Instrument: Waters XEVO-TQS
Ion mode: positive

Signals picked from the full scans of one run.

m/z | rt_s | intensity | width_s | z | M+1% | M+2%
710.054 | 51 | 6.3e6 | 16 | - | - | -
709.925 | 82 | 6.3e6 | 28 | - | - | -
408.373 | 108 | 6.6e6 | 57 | - | - | -
584.597 | 152 | 6.3e6 | 32 | - | - | -
754.282 | 155 | 6.5e6 | 41 | - | - | -
363.179 | 165 | 6.2e6 | 63 | - | - | -
363.114 | 174 | 6.4e6 | 22 | - | - | -
759.723 | 180 | 6.5e6 | 76 | - | - | -
750.698 | 180 | 6.2e6 | 25 | - | - | -
759.339 | 187 | 6.6e6 | 32 | - | - | -
685.155 | 187 | 5.9e6 | 38 | - | - | -
751.082 | 190 | 6.1e6 | 25 | - | - | -
363.307 | 190 | 6.1e6 | 54 | - | - | -
759.403 | 190 | 5.9e6 | 38 | - | - | -
325.857 | 193 | 6.1e6 | 32 | - | - | -
798.639 | 193 | 5.9e6 | 19 | - | - | -
750.634 | 196 | 5.8e6 | 25 | - | - | -
446.397 | 203 | 6.4e6 | 38 | - | - | -
124.067 | 209 | 6.1e6 | 22 | - | - | -
759.595 | 215 | 6.2e6 | 25 | - | - | -
753.834 | 215 | 6.0e6 | 28 | - | - | -
457.663 | 225 | 6.2e6 | 47 | - | - | -
757.483 | 225 | 5.6e6 | 25 | - | - | -
430.073 | 231 | 6.5e6 | 66 | - | - | -
798.191 | 231 | 6.4e6 | 25 | - | - | -
389.104 | 231 | 6.3e6 | 19 | - | - | -
759.211 | 234 | 5.8e6 | 32 | - | - | -
758.571 | 237 | 6.4e6 | 54 | - | - | -
750.762 | 244 | 6.5e6 | 25 | - | - | -
445.821 | 247 | 6.3e6 | 57 | - | - | -
578.644 | 250 | 6.6e6 | 13 | - | - | -
488.645 | 253 | 6.2e6 | 19 | - | - | -
363.307 | 253 | 5.7e6 | 25 | - | - | -
540.174 | 259 | 6.2e6 | 32 | - | - | -
666.656 | 269 | 6.5e6 | 28 | - | - | -
751.082 | 269 | 6.4e6 | 22 | - | - | -
684.450 | 269 | 5.8e6 | 28 | - | - | -
446.461 | 272 | 6.2e6 | 19 | - | - | -
518.410 | 272 | 6.2e6 | 19 | - | - | -
760.107 | 272 | 6.2e6 | 35 | - | - | -
584.533 | 278 | 6.1e6 | 51 | - | - | -
518.090 | 294 | 6.5e6 | 28 | - | - | -
488.581 | 294 | 6.2e6 | 41 | - | - | -
542.414 | 294 | 6.1e6 | 22 | - | - | -
540.174 | 307 | 6.5e6 | 41 | - | - | -
759.531 | 316 | 6.5e6 | 35 | - | - | -
759.595 | 323 | 6.5e6 | 22 | - | - | -
754.602 | 326 | 6.5e6 | 22 | - | - | -
685.091 | 329 | 6.5e6 | 47 | - | - | -
685.219 | 345 | 6.5e6 | 38 | - | - | -
799.215 | 351 | 6.0e6 | 60 | - | - | -
268.434 | 389 | 6.3e6 | 13 | - | - | -
518.218 | 399 | 6.2e6 | 28 | - | - | -
760.427 | 408 | 6.5e6 | 38 | - | - | -
799.215 | 414 | 6.2e6 | 28 | - | - | -
564.242 | 433 | 6.5e6 | 32 | - | - | -
267.858 | 433 | 6.3e6 | 28 | - | - | -
759.147 | 443 | 6.3e6 | 19 | - | - | -
628.251 | 443 | 5.9e6 | 38 | - | - | -
564.370 | 452 | 5.9e6 | 28 | - | - | -
628.443 | 465 | 6.1e6 | 22 | - | - | -
579.092 | 468 | 6.5e6 | 60 | - | - | -
534.861 | 475 | 6.0e6 | 38 | - | - | -
520.267 | 478 | 5.7e6 | 35 | - | - | -
496.326 | 487 | 6.2e6 | 35 | - | - | -
357.865 | 487 | 5.9e6 | 22 | - | - | -
684.002 | 487 | 5.7e6 | 13 | - | - | -
120.930 | 494 | 6.5e6 | 79 | - | - | -
357.929 | 494 | 6.4e6 | 35 | - | - | -
623.387 | 497 | 6.5e6 | 35 | - | - | -
358.313 | 497 | 6.0e6 | 25 | - | - | -
799.023 | 497 | 5.6e6 | 28 | - | - | -
652.382 | 500 | 5.5e6 | 22 | - | - | -
535.245 | 503 | 6.4e6 | 51 | - | - | -
535.309 | 506 | 6.4e6 | 57 | - | - | -
711.014 | 506 | 6.2e6 | 60 | - | - | -
628.635 | 506 | 5.9e6 | 38 | - | - | -
750.698 | 509 | 6.5e6 | 44 | - | - | -
711.142 | 509 | 6.3e6 | 22 | - | - | -
579.348 | 509 | 6.2e6 | 47 | - | - | -
751.210 | 513 | 6.3e6 | 35 | - | - | -
651.870 | 516 | 6.0e6 | 28 | - | - | -
798.895 | 519 | 6.3e6 | 41 | - | - | -
117.601 | 519 | 5.6e6 | 54 | - | - | -
797.679 | 522 | 6.6e6 | 76 | - | - | -
533.581 | 525 | 6.2e6 | 28 | - | - | -
535.437 | 525 | 6.0e6 | 19 | - | - | -
358.313 | 525 | 5.7e6 | 28 | - | - | -
517.834 | 532 | 6.0e6 | 25 | - | - | -
520.075 | 532 | 5.9e6 | 19 | - | - | -
754.922 | 532 | 5.9e6 | 25 | - | - | -
710.886 | 535 | 6.5e6 | 22 | - | - | -
534.861 | 535 | 5.5e6 | 19 | - | - | -
518.538 | 544 | 6.3e6 | 32 | - | - | -
751.082 | 544 | 5.9e6 | 19 | - | - | -
